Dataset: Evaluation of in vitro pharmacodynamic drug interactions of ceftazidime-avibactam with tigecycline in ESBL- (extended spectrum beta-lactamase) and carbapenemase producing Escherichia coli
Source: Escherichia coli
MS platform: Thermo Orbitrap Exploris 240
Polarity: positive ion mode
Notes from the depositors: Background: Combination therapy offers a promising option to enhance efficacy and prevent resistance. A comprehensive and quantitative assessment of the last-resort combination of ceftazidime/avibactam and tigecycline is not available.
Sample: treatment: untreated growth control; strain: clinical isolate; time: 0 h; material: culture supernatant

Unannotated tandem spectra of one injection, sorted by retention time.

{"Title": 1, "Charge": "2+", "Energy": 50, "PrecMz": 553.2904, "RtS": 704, "mz": [876.118, 822.439, 821.434, 764.404, 667.355, 279.533, 255.146, 228.423, 171.076, 129.102, 127.086, 117.093], "I": [20, 20, 99, 57, 59, 19, 18, 49, 30, 100, 47, 19]}

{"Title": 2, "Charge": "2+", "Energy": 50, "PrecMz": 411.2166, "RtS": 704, "mz": [667.351, 554.308, 255.146, 236.928, 228.428, 228.396, 214.576, 175.119, 171.076, 155.082, 143.082, 127.087, 106.997, 86.060], "I": [69, 12, 7, 7, 56, 16, 6, 7, 11, 31, 13, 100, 7, 24]}

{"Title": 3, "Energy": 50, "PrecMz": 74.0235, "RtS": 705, "mz": [74.024, 57.033, 56.049, 42.034], "I": [100, 36, 76, 3]}

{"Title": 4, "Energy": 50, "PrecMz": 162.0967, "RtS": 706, "mz": [162.096, 115.088, 100.077, 98.061, 87.074, 86.066], "I": [6, 100, 7, 9, 14, 4]}

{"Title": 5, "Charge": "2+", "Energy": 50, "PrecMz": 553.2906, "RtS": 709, "mz": [956.892, 871.923, 829.999, 821.430, 764.410, 667.351, 619.473, 530.593, 371.980, 279.258, 262.958, 247.729, 228.407, 188.446, 179.976, 129.102], "I": [29, 30, 28, 54, 35, 33, 30, 26, 28, 31, 27, 26, 95, 27, 29, 100]}

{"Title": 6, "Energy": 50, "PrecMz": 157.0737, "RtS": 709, "mz": [111.075, 110.071, 96.064, 94.048, 84.064, 83.061], "I": [100, 25, 9, 10, 13, 6]}

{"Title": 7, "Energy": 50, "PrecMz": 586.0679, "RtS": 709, "mz": [378.182, 84.081, 75.096, 70.065], "I": [46, 100, 48, 89]}

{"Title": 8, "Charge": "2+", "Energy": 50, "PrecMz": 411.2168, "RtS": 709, "mz": [668.356, 667.351, 650.327, 554.305, 497.285, 329.194, 312.166, 268.130, 255.146, 228.418, 226.120, 222.122, 212.139, 171.077, 155.082, 152.082, 143.082, 141.103, 127.087, 116.071, 112.087, 86.060], "I": [9, 65, 5, 9, 5, 3, 5, 4, 5, 26, 4, 3, 4, 15, 24, 4, 13, 6, 100, 4, 3, 19]}

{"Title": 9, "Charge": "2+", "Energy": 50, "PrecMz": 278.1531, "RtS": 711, "mz": [228.423, 129.102, 84.081], "I": [3, 7, 100]}

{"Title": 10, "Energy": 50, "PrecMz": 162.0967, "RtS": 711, "mz": [162.097, 115.088, 100.077, 98.061, 87.074, 86.066], "I": [7, 100, 8, 9, 16, 5]}

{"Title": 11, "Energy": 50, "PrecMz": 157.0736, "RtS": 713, "mz": [111.075, 110.071, 96.064, 94.048, 84.063, 83.061], "I": [100, 23, 8, 8, 12, 6]}

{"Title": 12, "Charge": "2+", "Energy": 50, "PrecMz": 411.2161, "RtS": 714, "mz": [668.354, 667.353, 650.323, 554.308, 480.258, 339.173, 334.180, 312.167, 255.144, 228.428, 228.397, 226.119, 212.140, 208.108, 171.077, 169.097, 155.082, 143.082, 140.083, 127.086, 115.087, 86.060], "I": [9, 73, 5, 9, 4, 4, 4, 7, 7, 20, 6, 5, 6, 5, 17, 8, 24, 12, 5, 100, 6, 25]}

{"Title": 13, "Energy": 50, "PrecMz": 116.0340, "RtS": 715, "mz": [70.065], "I": [100]}

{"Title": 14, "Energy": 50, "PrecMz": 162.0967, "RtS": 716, "mz": [162.097, 115.088, 100.077, 98.061, 87.074, 86.066], "I": [9, 100, 8, 9, 14, 4]}

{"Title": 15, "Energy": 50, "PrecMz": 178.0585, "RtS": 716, "mz": [117.991, 88.971, 87.341, 70.098, 65.101, 51.558], "I": [82, 94, 93, 100, 83, 86]}

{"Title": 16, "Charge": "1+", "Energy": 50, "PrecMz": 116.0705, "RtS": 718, "mz": [116.071, 70.065], "I": [23, 100]}

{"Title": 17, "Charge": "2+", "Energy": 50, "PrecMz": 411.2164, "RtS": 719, "mz": [668.353, 667.352, 554.304, 497.283, 329.197, 312.163, 255.145, 249.144, 228.437, 228.406, 212.140, 183.077, 171.076, 160.631, 155.082, 152.082, 143.082, 141.102, 127.086, 122.232, 117.228, 86.060], "I": [13, 70, 11, 5, 4, 7, 6, 3, 7, 20, 4, 4, 22, 4, 24, 4, 13, 4, 100, 4, 3, 24]}

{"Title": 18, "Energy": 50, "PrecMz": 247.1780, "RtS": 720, "mz": [230.158, 148.116, 130.106, 129.102, 85.084, 84.081, 56.049], "I": [6, 3, 4, 4, 73, 100, 3]}

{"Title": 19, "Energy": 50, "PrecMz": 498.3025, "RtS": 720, "mz": [411.019, 384.209, 226.059, 199.104, 136.130, 110.071, 70.065], "I": [42, 53, 39, 39, 37, 78, 100]}

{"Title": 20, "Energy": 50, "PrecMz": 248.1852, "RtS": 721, "mz": [248.186, 231.159, 129.102, 86.087, 85.084, 84.081, 56.049], "I": [3, 4, 3, 14, 45, 100, 4]}

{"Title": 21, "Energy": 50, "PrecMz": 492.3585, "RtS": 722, "mz": [102.054, 85.048, 84.081, 84.045, 72.081, 70.065], "I": [62, 43, 45, 100, 87, 58]}

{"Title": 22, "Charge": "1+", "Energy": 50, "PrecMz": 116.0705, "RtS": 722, "mz": [116.071, 70.065], "I": [22, 100]}

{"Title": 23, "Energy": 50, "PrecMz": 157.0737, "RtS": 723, "mz": [111.075, 110.071, 96.064, 94.048, 84.063, 83.061], "I": [100, 25, 7, 8, 12, 7]}

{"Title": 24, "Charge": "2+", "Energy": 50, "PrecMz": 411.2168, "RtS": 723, "mz": [730.640, 667.351, 460.565, 312.167, 295.225, 255.144, 228.417, 178.444, 171.077, 155.082, 143.082, 127.087, 123.319, 123.248, 86.060], "I": [7, 58, 8, 7, 8, 8, 100, 7, 16, 19, 9, 72, 7, 7, 22]}

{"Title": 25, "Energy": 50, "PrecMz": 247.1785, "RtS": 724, "mz": [230.158, 130.106, 129.102, 85.084, 84.081, 56.049], "I": [7, 4, 4, 73, 100, 3]}

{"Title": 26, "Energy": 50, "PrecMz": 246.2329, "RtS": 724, "mz": [147.113, 129.102, 84.081], "I": [3, 4, 100]}

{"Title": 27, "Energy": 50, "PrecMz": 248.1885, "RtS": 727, "mz": [248.187, 149.117, 129.102, 120.137, 101.115, 86.088, 85.084, 84.081, 72.081, 70.065], "I": [4, 3, 5, 3, 3, 12, 47, 100, 4, 4]}

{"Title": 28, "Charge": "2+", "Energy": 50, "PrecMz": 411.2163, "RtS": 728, "mz": [667.352, 590.646, 339.178, 230.607, 228.480, 228.418, 155.081, 127.087, 86.060], "I": [55, 21, 18, 17, 28, 100, 21, 57, 23]}

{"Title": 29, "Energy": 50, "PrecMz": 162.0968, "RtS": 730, "mz": [162.098, 115.088, 100.077, 98.061, 87.074, 86.066], "I": [6, 100, 7, 10, 15, 4]}

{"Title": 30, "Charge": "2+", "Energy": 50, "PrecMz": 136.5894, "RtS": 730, "mz": [228.420, 175.119, 130.097, 116.071, 91.054, 70.065, 60.056], "I": [8, 15, 3, 6, 10, 100, 12]}
